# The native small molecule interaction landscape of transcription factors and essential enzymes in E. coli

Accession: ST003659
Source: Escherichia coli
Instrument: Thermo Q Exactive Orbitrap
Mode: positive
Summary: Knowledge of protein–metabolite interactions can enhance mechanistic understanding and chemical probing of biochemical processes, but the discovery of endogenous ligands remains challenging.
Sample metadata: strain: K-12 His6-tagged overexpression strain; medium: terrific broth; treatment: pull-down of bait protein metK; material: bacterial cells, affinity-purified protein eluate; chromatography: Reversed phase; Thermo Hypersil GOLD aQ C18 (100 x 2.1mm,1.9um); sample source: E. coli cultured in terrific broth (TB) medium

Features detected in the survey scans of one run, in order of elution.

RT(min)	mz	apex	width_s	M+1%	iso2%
0.13	204.973	2.3e4	10	-	-
0.22	146.925	2.1e4	12	-	-
0.31	262.882	4.1e4	13	-	-
0.31	208.938	3.4e4	17	-	-
0.31	378.101	2.7e4	10	-	-
0.33	129.957	3.8e4	9	-	-
0.33	318.899	3.6e4	10	-	-
0.33	288.850	3.2e4	12	-	-
0.35	162.148	2.7e4	15	-	-
0.37	327.160	4.0e4	15	-	-
0.39	262.035	4.3e4	10	-	-
0.39	117.986	2.1e4	9	-	-
0.41	250.144	4.3e4	19	-	-
0.43	273.035	4.5e4	22	-	-
0.43	190.050	2.9e4	12	-	-
0.43	283.019	2.7e4	9	-	-
0.50	286.865	2.7e4	15	-	-
0.50	130.987	2.6e4	8	-	-
0.56	279.172	3.8e4	9	-	-
0.58	233.022	2.8e4	9	-	-
0.61	877.816	3.1e4	13	-	-
0.63	235.140	4.5e4	10	-	-
0.65	142.948	3.6e4	9	-	-
0.65	105.131	2.8e4	10	-	-
0.67	182.897	2.4e4	13	-	-
0.69	162.906	3.5e4	8	-	-
0.71	367.148	5.4e4	30	-	-
0.71	359.144	5.4e4	10	-	-
0.71	164.929	3.6e4	14	-	-
0.73	258.023	4.9e4	15	-	-
0.73	204.245	3.4e4	9	-	-
0.78	224.257	4.7e4	10	-	-
0.78	403.980	4.1e4	8	-	-
0.78	234.041	2.8e4	10	-	-
0.80	350.158	4.8e4	6	-	-
0.80	329.246	3.9e4	13	-	-
0.82	273.035	6.1e4	14	-	-
0.82	193.050	4.6e4	13	-	-
0.84	159.149	2.9e4	8	-	-
1.28	186.221	7.0e4	14	-	-
1.38	292.180	5.3e4	12	-	-
1.42	1391.373	7.0e4	17	-	-
1.42	288.065	5.8e4	17	-	-
1.44	184.188	6.2e4	18	-	-
1.44	553.129	5.9e4	20	-	-
1.44	258.216	5.9e4	17	-	-
1.44	531.147	5.7e4	12	-	-
1.46	108.081	6.5e4	18	-	-
1.48	302.228	7.2e4	26	-	-
1.48	118.259	5.9e4	32	-	-
1.48	341.995	5.5e4	19	-	-
1.48	111.065	4.7e4	25	-	-
1.50	118.225	5.0e4	12	-	-
1.54	1067.415	6.9e4	93	-	-
1.56	146.153	6.7e4	16	-	-
1.58	302.004	5.7e4	24	-	-
1.58	165.136	4.8e4	11	-	-
1.62	202.216	4.6e4	8	-	-
1.67	448.860	4.1e4	19	-	-
1.73	353.207	7.2e4	23	-	-
1.73	326.858	6.0e4	74	-	-
1.73	833.942	5.4e4	10	-	-
1.73	255.219	4.8e4	16	-	-
1.73	877.816	4.7e4	17	-	-
1.75	760.791	4.3e4	10	-	-
1.79	447.848	3.9e4	15	-	-
1.79	531.147	3.2e4	13	-	-
1.84	221.891	6.3e4	75	-	-
1.90	202.216	4.6e4	32	-	-
1.92	1052.753	3.7e4	10	-	-
1.92	118.153	3.0e4	12	-	-
1.92	238.247	2.9e4	12	-	-
1.96	260.886	5.4e4	19	-	-
1.96	111.092	3.7e4	10	-	-
2.01	222.962	4.1e4	49	-	-
2.01	327.855	3.8e4	9	-	-
2.05	220.894	7.0e4	31	-	-
2.07	334.873	4.8e4	15	-	-
2.11	396.847	7.2e4	35	-	-
2.13	1391.370	4.4e4	28	-	-
2.13	118.259	3.5e4	17	-	-
2.18	665.977	5.1e4	21	-	-
2.20	146.925	7.1e4	22	-	-
2.20	233.043	5.0e4	12	-	-
2.20	180.901	4.0e4	33	-	-
2.20	224.912	3.9e4	9	-	-
2.20	118.020	3.2e4	12	-	-
2.22	235.143	6.9e4	23	-	-
2.22	196.070	6.2e4	40	-	-
2.22	158.985	5.8e4	50	-	-
2.22	218.045	4.1e4	51	-	-
2.22	363.183	3.6e4	9	-	-
2.22	462.818	3.3e4	19	-	-
2.24	261.883	4.7e4	40	-	-
2.24	222.889	4.7e4	8	-	-
2.28	242.028	5.6e4	64	-	-
2.31	244.025	3.3e4	13	-	-
2.33	105.131	3.3e4	15	-	-
2.35	134.117	3.9e4	36	-	-
2.39	260.885	5.4e4	35	-	-
2.39	293.243	4.4e4	28	-	-
2.39	319.188	4.1e4	14	-	-
2.39	201.069	4.0e4	15	-	-
2.43	322.171	5.6e4	26	-	-
2.45	367.148	4.0e4	6	-	-
2.48	156.918	3.3e4	14	-	-
2.50	202.083	4.8e4	49	-	-
2.50	180.901	3.7e4	8	-	-
2.52	198.039	3.9e4	12	-	-
2.52	224.257	3.8e4	50	-	-
2.56	241.231	4.3e4	21	-	-
2.58	117.959	4.0e4	14	-	-
2.60	170.177	5.1e4	6	-	-
2.60	238.245	4.2e4	9	-	-
2.60	244.025	3.5e4	12	-	-
2.63	263.069	3.9e4	14	-	-
2.63	222.889	3.4e4	6	-	-
2.63	193.050	3.0e4	17	-	-
2.65	279.084	6.9e4	64	-	-
2.65	233.043	5.4e4	44	-	-
2.65	201.069	5.3e4	17	-	-
2.65	146.153	4.9e4	22	-	-
2.65	403.980	2.9e4	17	-	-
2.65	117.986	2.6e4	15	-	-
2.67	709.185	6.3e4	100	-	-
2.69	298.017	6.9e4	100	-	-
2.69	273.035	3.0e4	18	-	-
2.71	302.034	6.5e4	73	-	-
2.71	200.980	5.9e4	74	-	-
2.71	176.057	4.6e4	31	-	-
2.75	302.228	5.6e4	14	-	-
2.75	329.246	4.9e4	27	-	-
2.75	260.063	3.6e4	12	-	-
2.78	287.064	6.3e4	13	-	-
2.78	159.149	3.8e4	10	-	-
2.78	180.101	3.3e4	13	-	-
2.78	118.093	3.1e4	13	-	-
2.82	204.245	3.5e4	13	-	-
2.84	303.103	4.5e4	6	-	-
2.84	476.007	4.1e4	13	-	-
2.84	367.148	3.9e4	12	-	-
2.86	314.902	3.6e4	12	-	-
2.88	509.140	4.1e4	10	-	-
2.92	158.985	5.8e4	36	-	-
2.92	338.009	5.6e4	54	-	-
2.92	294.170	4.9e4	10	-	-
2.92	118.259	3.5e4	23	-	-
2.97	295.168	3.8e4	14	-	-
2.99	118.151	5.0e4	12	-	-
3.01	364.189	7.2e4	73	-	-
3.01	241.230	4.1e4	8	-	-
3.03	217.084	4.3e4	26	-	-
3.05	121.130	3.2e4	6	-	-
3.07	238.245	6.7e4	35	-	-
3.07	204.251	6.2e4	23	-	-
3.12	240.221	4.5e4	53	-	-
3.12	152.070	3.5e4	20	-	-
3.14	1391.373	6.3e4	13	-	-
3.14	117.959	4.8e4	26	-	-
3.14	118.020	3.1e4	9	-	-
3.16	180.101	5.7e4	6	-	-
3.20	132.138	6.6e4	40	-	-
3.20	201.069	3.6e4	12	-	-
3.20	234.076	3.2e4	23	-	-
3.22	309.168	5.3e4	32	-	-
3.22	404.178	3.6e4	10	-	-
3.25	292.180	6.1e4	9	-	-
3.27	192.052	6.8e4	54	-	-
3.27	329.245	3.7e4	12	-	-
3.27	111.091	3.2e4	18	-	-
3.35	399.160	3.8e4	13	-	-
3.35	118.225	2.9e4	10	-	-
3.39	279.084	4.9e4	10	-	-
3.42	180.101	6.1e4	28	-	-
3.44	144.138	5.2e4	15	-	-
3.44	194.117	4.4e4	31	-	-
3.46	117.959	5.3e4	14	-	-
3.46	402.295	5.0e4	14	-	-
3.46	125.113	3.8e4	9	-	-
3.50	415.131	4.6e4	13	-	-
3.50	381.190	4.4e4	8	-	-
3.50	224.257	3.4e4	17	-	-
3.52	184.888	5.0e4	9	-	-
3.52	162.148	4.5e4	9	-	-
3.52	375.139	4.4e4	12	-	-
3.52	118.020	4.1e4	8	-	-
3.52	118.151	3.7e4	14	-	-
3.54	292.180	6.8e4	29	-	-
3.54	329.245	5.9e4	28	-	-
3.57	372.285	7.2e4	23	-	-
3.57	139.987	4.1e4	27	-	-
3.57	152.070	3.6e4	31	-	-
3.59	531.148	7.0e4	76	-	-
3.61	509.140	6.4e4	37	-	-
3.61	202.216	4.8e4	77	-	-
3.61	877.817	4.2e4	22	-	-
3.65	155.117	4.5e4	12	-	-
3.65	240.221	4.1e4	17	-	-
3.69	404.179	4.1e4	12	-	-
3.71	137.115	7.0e4	42	-	-
